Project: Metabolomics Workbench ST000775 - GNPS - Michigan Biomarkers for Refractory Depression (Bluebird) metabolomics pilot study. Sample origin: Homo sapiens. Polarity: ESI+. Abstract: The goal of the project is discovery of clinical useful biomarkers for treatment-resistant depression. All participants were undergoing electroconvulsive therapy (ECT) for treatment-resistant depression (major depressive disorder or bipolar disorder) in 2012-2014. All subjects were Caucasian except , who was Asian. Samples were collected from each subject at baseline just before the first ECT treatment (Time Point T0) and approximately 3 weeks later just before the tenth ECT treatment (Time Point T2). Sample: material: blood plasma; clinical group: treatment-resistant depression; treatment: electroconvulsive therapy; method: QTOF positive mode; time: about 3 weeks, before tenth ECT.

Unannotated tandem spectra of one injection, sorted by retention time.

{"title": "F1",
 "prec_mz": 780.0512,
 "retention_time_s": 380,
 "masses": [184.074,185.077,575.504,597.484,721.476,758.566,759.569,760.573],
 "heights": [54,6,9,33,45,80,100,54]}

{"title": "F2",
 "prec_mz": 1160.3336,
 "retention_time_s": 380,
 "masses": [184.073,721.472,721.500,745.468,758.573,759.574,780.554,781.551,782.571,804.552,805.552,1160.337],
 "heights": [9,7,5,4,83,4,100,19,33,44,5,42]}

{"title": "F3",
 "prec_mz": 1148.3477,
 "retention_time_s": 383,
 "masses": [184.074,721.471,758.571,759.571,780.553,781.549,1148.339],
 "heights": [8,9,75,8,100,7,22]}

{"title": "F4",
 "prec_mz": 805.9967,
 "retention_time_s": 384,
 "masses": [184.074,185.077,623.499,747.495,747.571,784.585,785.589,786.587],
 "heights": [86,6,16,19,4,87,100,37]}

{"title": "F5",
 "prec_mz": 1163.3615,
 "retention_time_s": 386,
 "masses": [184.073,758.565,759.576,784.587,785.593],
 "heights": [9,58,10,100,13]}

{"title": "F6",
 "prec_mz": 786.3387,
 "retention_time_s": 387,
 "masses": [125.000,184.074,185.077,186.078,784.072],
 "heights": [6,100,44,17,10]}

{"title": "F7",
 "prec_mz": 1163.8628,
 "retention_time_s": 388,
 "masses": [184.073,758.568,759.573,784.585,785.589],
 "heights": [10,51,23,100,57]}

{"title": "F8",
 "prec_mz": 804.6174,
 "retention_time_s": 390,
 "masses": [184.073,478.336,621.483,745.478,746.566,782.565,783.573,784.584,785.581],
 "heights": [44,4,20,24,100,7,6,62,10]}

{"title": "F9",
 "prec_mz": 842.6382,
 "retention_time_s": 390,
 "masses": [184.074,784.584,842.637],
 "heights": [13,100,14]}

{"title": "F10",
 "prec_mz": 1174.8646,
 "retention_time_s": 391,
 "masses": [184.074,746.580,758.571,759.576,772.583,780.552,781.558,784.580,785.592,786.602,806.568,807.573,808.581,1174.863],
 "heights": [14,8,36,13,13,19,8,100,36,7,44,21,11,28]}

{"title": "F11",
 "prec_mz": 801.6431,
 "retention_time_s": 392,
 "masses": [184.073,219.175,463.328,743.576,772.587,783.623,784.585,785.584,794.566,796.579,801.644],
 "heights": [33,2,3,5,4,1,24,3,3,6,100]}

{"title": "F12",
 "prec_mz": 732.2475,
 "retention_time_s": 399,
 "masses": [184.073,185.076,714.597],
 "heights": [100,17,4]}

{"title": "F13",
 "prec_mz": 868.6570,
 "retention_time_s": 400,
 "masses": [184.073,810.601,868.649],
 "heights": [11,100,21]}

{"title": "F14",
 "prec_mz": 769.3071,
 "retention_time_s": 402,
 "masses": [125.000,184.074,185.077,760.584,761.589,767.129],
 "heights": [5,100,21,69,16,6]}

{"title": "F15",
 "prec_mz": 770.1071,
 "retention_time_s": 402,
 "masses": [184.074,185.077,760.583,761.589,762.590],
 "heights": [100,18,27,40,21]}

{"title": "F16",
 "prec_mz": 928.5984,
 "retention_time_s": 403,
 "masses": [184.074,734.569,760.588,928.602],
 "heights": [13,100,10,19]}

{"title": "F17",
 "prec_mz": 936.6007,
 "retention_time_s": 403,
 "masses": [184.073,742.575,936.598],
 "heights": [11,100,30]}

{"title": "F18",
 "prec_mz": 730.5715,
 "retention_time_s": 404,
 "masses": [184.074,589.517,730.565],
 "heights": [17,46,100]}

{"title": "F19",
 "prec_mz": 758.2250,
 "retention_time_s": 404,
 "masses": [184.074,185.077],
 "heights": [100,12]}

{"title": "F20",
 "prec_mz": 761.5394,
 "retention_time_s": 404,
 "masses": [86.098,125.001,184.074,184.851,184.964,185.076,497.343,759.148],
 "heights": [4,10,100,5,6,36,5,20]}

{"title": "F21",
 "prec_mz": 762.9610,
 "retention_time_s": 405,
 "masses": [125.001,184.074,185.077,186.078,760.145],
 "heights": [6,100,43,19,6]}

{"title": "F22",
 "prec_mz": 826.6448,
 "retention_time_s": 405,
 "masses": [184.074,768.589,826.646],
 "heights": [14,100,23]}

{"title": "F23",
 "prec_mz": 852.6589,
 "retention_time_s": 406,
 "masses": [184.074,794.604,852.656],
 "heights": [13,100,15]}

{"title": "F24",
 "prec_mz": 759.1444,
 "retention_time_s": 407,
 "masses": [184.074,185.077],
 "heights": [100,14]}

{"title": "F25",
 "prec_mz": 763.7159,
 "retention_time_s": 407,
 "masses": [184.074,185.077,186.078,187.081,761.140],
 "heights": [100,46,34,5,4]}

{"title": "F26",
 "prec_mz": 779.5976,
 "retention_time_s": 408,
 "masses": [184.073,478.329,504.346,577.519,596.536,637.558,638.434,638.553,651.440,666.275,720.527,739.462,760.588,761.585],
 "heights": [24,51,70,29,64,6,9,19,30,6,100,10,48,16]}

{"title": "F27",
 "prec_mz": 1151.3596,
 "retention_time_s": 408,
 "masses": [184.073,599.496,723.494,760.586,761.588,762.591,782.568,783.572,1151.360],
 "heights": [8,4,7,91,15,5,100,14,39]}

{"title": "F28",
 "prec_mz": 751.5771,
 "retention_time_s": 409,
 "masses": [203.180,361.275,362.278,364.260,365.265,387.288,388.294,390.278,391.281,484.283,485.286,609.524,610.527,733.537],
 "heights": [5,90,100,11,7,24,29,63,57,7,10,6,83,10]}

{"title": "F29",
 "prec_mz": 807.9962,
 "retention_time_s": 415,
 "masses": [184.074,185.078,625.513,749.510,786.598,787.602,788.604],
 "heights": [49,5,10,11,79,100,32]}

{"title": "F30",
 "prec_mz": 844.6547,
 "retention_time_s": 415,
 "masses": [184.074,786.599,844.651],
 "heights": [13,100,15]}

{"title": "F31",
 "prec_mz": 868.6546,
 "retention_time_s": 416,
 "masses": [184.074,810.600,868.645],
 "heights": [12,100,20]}

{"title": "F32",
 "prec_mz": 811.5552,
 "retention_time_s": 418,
 "masses": [125.000,184.074,185.077,809.000],
 "heights": [5,100,34,13]}

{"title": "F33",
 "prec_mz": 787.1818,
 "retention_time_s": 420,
 "masses": [125.000,184.073,185.076,784.076,785.080],
 "heights": [8,100,17,4,7]}

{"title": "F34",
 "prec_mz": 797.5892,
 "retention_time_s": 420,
 "masses": [184.073,185.076,625.516,749.510,786.600,787.605],
 "heights": [100,10,11,15,97,10]}

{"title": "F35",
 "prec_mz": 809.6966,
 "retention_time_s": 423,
 "masses": [146.982,184.074,604.538,625.515,626.520,749.507,750.512,786.606,791.643],
 "heights": [5,100,9,7,39,7,56,6,4]}

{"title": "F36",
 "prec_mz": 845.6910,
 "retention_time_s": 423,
 "masses": [184.074,786.600,787.603],
 "heights": [11,10,100]}

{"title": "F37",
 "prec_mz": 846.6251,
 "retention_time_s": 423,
 "masses": [184.074,787.603,788.608],
 "heights": [15,16,100]}

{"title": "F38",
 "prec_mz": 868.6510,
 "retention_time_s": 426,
 "masses": [184.074,810.602,868.646],
 "heights": [10,100,25]}

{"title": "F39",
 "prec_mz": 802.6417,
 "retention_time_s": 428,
 "masses": [184.074,744.590],
 "heights": [22,100]}

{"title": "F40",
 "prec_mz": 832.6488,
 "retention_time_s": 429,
 "masses": [184.074,649.518,773.509,774.599],
 "heights": [15,20,22,100]}

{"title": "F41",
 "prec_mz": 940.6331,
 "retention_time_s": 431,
 "masses": [184.074,389.065,746.605,940.631],
 "heights": [10,5,100,28]}

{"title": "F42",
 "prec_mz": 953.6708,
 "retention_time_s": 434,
 "masses": [184.073,759.636,953.663],
 "heights": [16,100,22]}

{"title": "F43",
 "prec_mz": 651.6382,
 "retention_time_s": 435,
 "masses": [264.269,516.512,534.523,552.536,651.646],
 "heights": [36,11,100,32,17]}

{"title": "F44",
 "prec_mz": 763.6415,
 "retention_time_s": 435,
 "masses": [125.000,184.074,185.076,761.153],
 "heights": [5,100,31,10]}

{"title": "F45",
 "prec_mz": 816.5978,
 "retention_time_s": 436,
 "masses": [184.073,757.513,758.572,816.603],
 "heights": [17,13,100,98]}

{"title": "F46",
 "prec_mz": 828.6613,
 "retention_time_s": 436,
 "masses": [184.074,770.606,828.652],
 "heights": [14,100,27]}

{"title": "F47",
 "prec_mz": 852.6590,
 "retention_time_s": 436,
 "masses": [184.073,794.605,852.656],
 "heights": [14,100,28]}

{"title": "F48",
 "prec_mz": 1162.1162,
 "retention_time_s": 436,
 "masses": [184.075,610.592,747.592,762.584,763.589,764.613,781.626,782.648,784.588,785.637,786.594,786.657,796.606,818.582],
 "heights": [17,100,15,46,28,13,43,37,41,27,31,16,16,24]}

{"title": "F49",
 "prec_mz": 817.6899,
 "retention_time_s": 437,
 "masses": [184.074,759.555,759.634],
 "heights": [29,7,100]}

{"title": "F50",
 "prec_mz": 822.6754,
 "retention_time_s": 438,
 "masses": [184.074,763.604,764.608],
 "heights": [100,11,80]}

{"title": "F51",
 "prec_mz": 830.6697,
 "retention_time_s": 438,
 "masses": [184.074,772.621,830.670],
 "heights": [14,100,28]}

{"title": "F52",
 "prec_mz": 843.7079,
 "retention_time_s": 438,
 "masses": [184.074,785.653,843.699],
 "heights": [19,100,15]}

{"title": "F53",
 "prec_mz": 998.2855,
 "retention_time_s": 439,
 "masses": [281.053,341.021,355.072,371.098,429.088,445.121,503.108,762.577,762.599,762.626,788.615,963.211,963.257,998.287],
 "heights": [7,9,21,20,18,15,7,2,3,3,3,3,10,100]}

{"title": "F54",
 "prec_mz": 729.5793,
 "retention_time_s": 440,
 "masses": [307.299,308.303,337.275,338.278,339.290,340.293,390.271,392.293,393.294,460.278,461.284,579.533,588.546,711.554],
 "heights": [7,5,100,95,15,11,7,48,57,5,7,19,63,7]}

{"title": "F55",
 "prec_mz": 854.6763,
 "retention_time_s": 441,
 "masses": [184.074,796.622,854.667],
 "heights": [11,100,15]}

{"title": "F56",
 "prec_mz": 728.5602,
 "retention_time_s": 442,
 "masses": [294.317,307.301,337.275,392.293,460.283,587.538,710.540,728.556],
 "heights": [5,6,100,58,9,35,5,93]}

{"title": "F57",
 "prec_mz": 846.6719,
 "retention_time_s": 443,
 "masses": [184.074,788.614],
 "heights": [13,100]}

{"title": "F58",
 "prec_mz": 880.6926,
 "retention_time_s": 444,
 "masses": [184.073,822.634,880.687],
 "heights": [10,100,16]}

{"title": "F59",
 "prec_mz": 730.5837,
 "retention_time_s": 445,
 "masses": [337.276,338.277,339.280,392.296,393.295,394.299,589.555],
 "heights": [15,30,16,8,13,9,100]}

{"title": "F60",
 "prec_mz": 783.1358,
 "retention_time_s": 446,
 "masses": [184.074,185.077,236.239,264.268,584.585,600.573,602.592,603.589,641.576,642.579,724.561,764.640,765.644],
 "heights": [100,10,6,6,4,8,9,11,15,8,21,25,24]}

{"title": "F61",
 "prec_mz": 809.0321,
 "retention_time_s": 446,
 "masses": [184.073,624.551,624.574,625.510,625.573,668.581,748.558,749.566,750.530,750.562,750.594,788.599,789.615,806.553],
 "heights": [54,7,6,7,64,6,9,100,6,7,8,10,12,6]}

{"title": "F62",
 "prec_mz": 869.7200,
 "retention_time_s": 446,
 "masses": [184.074,811.668,869.718],
 "heights": [18,100,15]}

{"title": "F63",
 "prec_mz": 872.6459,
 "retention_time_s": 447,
 "masses": [184.074,814.634],
 "heights": [12,100]}

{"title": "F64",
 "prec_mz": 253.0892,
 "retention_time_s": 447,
 "masses": [59.063,116.969,134.979,195.037,253.090],
 "heights": [41,68,7,100,9]}

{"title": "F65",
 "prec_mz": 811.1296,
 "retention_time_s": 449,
 "masses": [184.074,793.661],
 "heights": [100,4]}

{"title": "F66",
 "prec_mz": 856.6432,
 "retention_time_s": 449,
 "masses": [184.074,796.640,798.637,856.649],
 "heights": [16,7,100,74]}

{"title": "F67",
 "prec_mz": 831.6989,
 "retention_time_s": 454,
 "masses": [184.074,773.652,831.692],
 "heights": [35,89,100]}

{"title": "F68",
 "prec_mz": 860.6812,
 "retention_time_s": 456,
 "masses": [184.073,677.547,801.545,801.670,802.631],
 "heights": [10,5,8,5,100]}

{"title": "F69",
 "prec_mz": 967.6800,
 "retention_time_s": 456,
 "masses": [184.074,773.651,967.677],
 "heights": [13,100,22]}

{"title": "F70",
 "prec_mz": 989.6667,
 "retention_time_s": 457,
 "masses": [630.622,736.566,795.628,954.721,972.703,972.741,989.665],
 "heights": [10,14,100,15,8,20,9]}

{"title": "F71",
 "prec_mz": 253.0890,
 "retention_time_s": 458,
 "masses": [59.063,116.968,134.978,195.037,253.090],
 "heights": [45,71,7,100,12]}

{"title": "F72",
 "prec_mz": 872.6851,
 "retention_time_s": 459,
 "masses": [184.073,814.637],
 "heights": [16,100]}

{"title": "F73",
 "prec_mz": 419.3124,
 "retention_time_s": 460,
 "masses": [96.087,118.923,127.154,149.024,162.948,222.021,262.251,293.190,298.978,314.988,345.222,384.328,410.302,419.315],
 "heights": [2,2,4,8,14,2,15,2,2,10,2,2,9,100]}

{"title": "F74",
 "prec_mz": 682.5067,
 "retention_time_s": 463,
 "masses": [496.270,497.269,552.334,553.333,608.398,609.395,665.461],
 "heights": [8,12,7,18,7,30,100]}

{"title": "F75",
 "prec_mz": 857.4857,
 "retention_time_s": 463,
 "masses": [184.074,195.036,799.668,857.477],
 "heights": [20,25,100,44]}

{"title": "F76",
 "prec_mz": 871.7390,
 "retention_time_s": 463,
 "masses": [184.074,813.680,871.733],
 "heights": [19,100,13]}

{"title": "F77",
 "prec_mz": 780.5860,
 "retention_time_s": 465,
 "masses": [184.076,307.309,389.304,392.294,597.495,639.572,721.485,780.586],
 "heights": [2,2,39,14,2,9,2,100]}

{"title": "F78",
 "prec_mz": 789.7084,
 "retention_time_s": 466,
 "masses": [184.074,185.077,186.078,771.666,787.147],
 "heights": [100,35,13,8,5]}

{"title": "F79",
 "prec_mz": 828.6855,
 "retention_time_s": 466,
 "masses": [184.074,264.268,265.275,618.611,629.604,630.618,647.605,648.630,666.640,768.528,769.544,770.599,810.673,810.728],
 "heights": [45,10,5,8,6,30,7,65,90,19,9,33,100,6]}

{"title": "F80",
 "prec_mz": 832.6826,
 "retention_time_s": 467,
 "masses": [184.074,612.610,630.620,774.637,803.120],
 "heights": [13,5,4,100,5]}

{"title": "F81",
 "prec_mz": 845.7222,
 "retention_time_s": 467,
 "masses": [184.074,787.668,845.721],
 "heights": [21,100,14]}

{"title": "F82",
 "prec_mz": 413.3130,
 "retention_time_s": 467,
 "masses": [148.886,162.946,184.071,222.020,232.981,240.039,250.997,264.269,293.004,293.034,311.015,320.218,404.307,413.315],
 "heights": [7,22,5,5,85,6,15,12,97,5,9,6,37,100]}

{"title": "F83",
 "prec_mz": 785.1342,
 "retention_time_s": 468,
 "masses": [184.074,185.077],
 "heights": [100,6]}

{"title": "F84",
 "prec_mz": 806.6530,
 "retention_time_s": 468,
 "masses": [184.074,385.270,386.264,389.296,415.324,420.324,586.602,604.608,623.487,665.587,748.618,777.104],
 "heights": [70,6,5,5,9,4,15,17,8,72,100,19]}

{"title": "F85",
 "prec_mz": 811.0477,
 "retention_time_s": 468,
 "masses": [184.074,626.588,627.588,750.568,751.580,752.586,787.666,808.571],
 "heights": [21,10,66,11,100,8,5,4]}

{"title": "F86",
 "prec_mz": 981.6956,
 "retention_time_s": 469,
 "masses": [184.073,787.667,981.693],
 "heights": [14,100,23]}

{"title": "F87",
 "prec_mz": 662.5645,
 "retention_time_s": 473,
 "masses": [262.253,289.250,337.273,339.294,363.290,365.303,550.629,626.558,626.585,626.601,627.537,644.602,645.524,645.546],
 "heights": [14,10,23,73,55,20,67,8,10,11,100,75,21,69]}

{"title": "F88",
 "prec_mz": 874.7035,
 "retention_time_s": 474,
 "masses": [184.074,815.695,816.662],
 "heights": [39,5,100]}

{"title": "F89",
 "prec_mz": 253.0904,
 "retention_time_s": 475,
 "masses": [59.063,116.968,134.979,195.037,253.090],
 "heights": [43,70,6,100,11]}

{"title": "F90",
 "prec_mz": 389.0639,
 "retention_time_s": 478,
 "masses": [116.968,134.979,195.037,371.056,389.067],
 "heights": [29,5,100,19,7]}

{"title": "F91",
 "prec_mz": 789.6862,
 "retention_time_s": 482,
 "masses": [116.969,184.074,195.037,789.677],
 "heights": [5,31,90,100]}
